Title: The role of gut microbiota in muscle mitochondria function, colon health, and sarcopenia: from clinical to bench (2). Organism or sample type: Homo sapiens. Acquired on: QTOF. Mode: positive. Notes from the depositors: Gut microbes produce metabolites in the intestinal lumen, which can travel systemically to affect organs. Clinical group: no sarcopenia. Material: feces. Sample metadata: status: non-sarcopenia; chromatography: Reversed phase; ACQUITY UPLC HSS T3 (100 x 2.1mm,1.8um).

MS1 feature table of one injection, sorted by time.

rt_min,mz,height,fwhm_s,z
5.00,195.138,9.8e2,35,-
5.00,211.133,5.1e2,52,-
5.00,193.122,3.3e2,20,-
5.01,255.159,5.1e2,13,-
5.01,85.065,3.6e2,3,-
5.01,307.152,3.0e2,4,-
5.02,808.445,5.7e2,5,-
5.03,265.141,6.4e2,49,-
5.03,235.131,6.4e2,45,-
5.03,99.044,3.8e2,32,-
5.03,293.136,2.9e2,5,-
5.03,309.205,8.6e2,57,-
5.03,396.272,6.9e2,3,-
5.03,290.196,2.6e2,6,-
5.03,363.176,2.4e2,5,-
5.05,213.149,5.5e2,21,-
5.07,199.133,3.5e2,14,-
5.07,243.158,3.4e2,2,-
5.08,333.181,1.1e3,3,-
5.08,277.140,3.7e2,21,-
5.08,95.049,3.1e2,6,-
5.08,387.189,5.7e2,3,-
5.09,307.150,3.5e2,4,-
5.10,253.142,5.8e2,33,-
5.10,332.207,3.0e2,11,-
5.10,241.144,2.9e2,5,-
5.13,281.135,3.1e2,5,-
5.14,114.064,9.6e2,4,-
5.14,345.051,8.8e2,3,-
5.14,242.130,5.5e2,2,-
5.14,70.056,4.4e2,2,-
5.14,175.028,2.6e2,4,-
5.15,349.175,9.4e2,4,-
5.15,347.160,7.7e2,3,-
5.15,163.042,5.9e2,3,-
5.15,146.071,5.6e2,3,-
5.16,259.096,8.8e2,3,-
5.16,347.182,5.4e2,89,-
5.16,133.032,4.8e2,2,-
5.17,605.331,6.5e2,4,-
